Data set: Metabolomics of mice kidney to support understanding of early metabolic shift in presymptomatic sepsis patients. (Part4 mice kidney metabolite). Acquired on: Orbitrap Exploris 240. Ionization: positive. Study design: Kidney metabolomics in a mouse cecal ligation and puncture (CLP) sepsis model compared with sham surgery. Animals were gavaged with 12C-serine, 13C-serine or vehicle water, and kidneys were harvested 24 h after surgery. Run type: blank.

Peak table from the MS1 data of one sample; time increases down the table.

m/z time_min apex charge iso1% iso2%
87.084 8.77 1.8e5 - - -
258.279 8.77 1.6e5 - - -
336.931 8.78 2.1e5 - - -
193.122 8.78 1.5e5 - - -
419.316 8.79 2.5e5 - - -
331.284 8.79 2.2e5 - - -
136.022 8.79 1.4e5 - - -
300.202 8.79 1.2e5 - - -
635.152 8.80 2.6e5 - - -
308.900 8.80 2.6e5 - - -
535.226 8.80 2.2e5 - - -
186.149 8.80 2.0e5 - - -
177.993 8.80 1.9e5 - - -
130.963 8.80 1.8e5 - - -
678.338 8.80 1.7e5 - - -
520.333 8.80 1.5e5 - - -
200.128 8.80 1.4e5 - - -
215.093 8.80 1.4e5 - - -
123.055 8.80 1.3e5 - - -
84.081 8.80 1.3e5 - - -
97.101 8.80 1.2e5 - - -
868.656 8.81 5.0e5 1 58 -
503.290 8.81 5.0e5 - - -
513.245 8.81 4.5e5 - - -
474.354 8.81 4.5e5 - - -
94.180 8.81 4.4e5 - - -
93.853 8.81 4.2e5 - - -
91.849 8.81 4.0e5 - - -
824.627 8.81 4.0e5 - - -
412.336 8.81 3.9e5 - - -
613.170 8.81 3.8e5 - - -
657.929 8.81 3.3e5 - - -
271.238 8.81 2.9e5 - - -
497.273 8.81 2.9e5 - - -
603.214 8.81 2.6e5 - - -
901.533 8.81 2.4e5 - - -
394.303 8.81 2.0e5 - - -
174.128 8.81 1.8e5 - - -
173.117 8.81 1.7e5 - - -
269.211 8.81 1.6e5 - - -
248.900 8.81 1.4e5 - - -
127.956 8.81 1.3e5 - - -
332.860 8.81 1.1e5 - - -
99.044 8.81 9.6e4 - - -
91.054 8.82 4.6e5 - - -
499.265 8.82 2.8e5 - - -
241.216 8.82 2.4e5 - - -
447.346 8.82 1.7e5 - - -
133.086 8.82 1.7e5 - - -
543.341 8.82 1.3e5 - - -
609.380 8.82 9.3e4 - - -
244.191 8.82 8.6e4 - - -
758.570 8.83 2.4e5 1 50 -
288.225 8.83 2.1e5 - - -
392.283 8.83 1.7e5 - - -
185.154 8.83 1.6e5 - - -
239.200 8.83 1.4e5 - - -
183.174 8.83 1.3e5 - - -
548.453 8.83 1.2e5 - - -
299.258 8.83 1.2e5 - - -
322.952 8.83 1.1e5 - - -
248.258 8.84 4.7e5 - - -
328.215 8.84 1.7e5 - - -
682.493 8.84 1.0e5 - - -
239.070 8.85 3.4e5 - - -
310.201 8.85 3.2e5 - - -
344.186 8.85 1.9e5 - - -
251.185 8.85 1.4e5 - - -
165.091 8.85 1.0e5 - - -
158.096 8.85 9.1e4 - - -
332.293 8.86 3.1e5 - - -
351.099 8.86 2.9e5 - - -
207.174 8.86 1.7e5 - - -
172.152 8.86 1.2e5 - - -
432.280 8.86 1.2e5 - - -
263.889 8.86 1.0e5 - - -
223.097 8.87 3.7e5 - - -
177.091 8.87 2.4e5 - - -
318.301 8.87 1.2e5 - - -
129.052 8.87 8.5e4 - - -
189.978 8.87 7.8e4 - - -
296.899 8.87 7.2e4 - - -
269.248 8.88 4.8e5 - - -
300.290 8.88 1.0e5 - - -
253.180 8.88 8.8e4 - - -
309.119 8.90 2.8e5 - - -
326.146 8.90 1.2e5 - - -
213.185 8.90 1.1e5 - - -
217.068 8.90 1.1e5 - - -
211.169 8.90 1.0e5 - - -
125.096 8.90 9.6e4 - - -
553.408 8.91 2.0e5 - - -
87.084 8.91 1.9e5 - - -
445.276 8.91 1.8e5 - - -
190.077 8.91 1.0e5 - - -
325.199 8.91 8.6e4 - - -
337.272 8.91 8.2e4 - - -
144.065 8.91 7.8e4 - - -
513.416 8.91 7.6e4 - - -
378.249 8.92 2.7e5 - - -
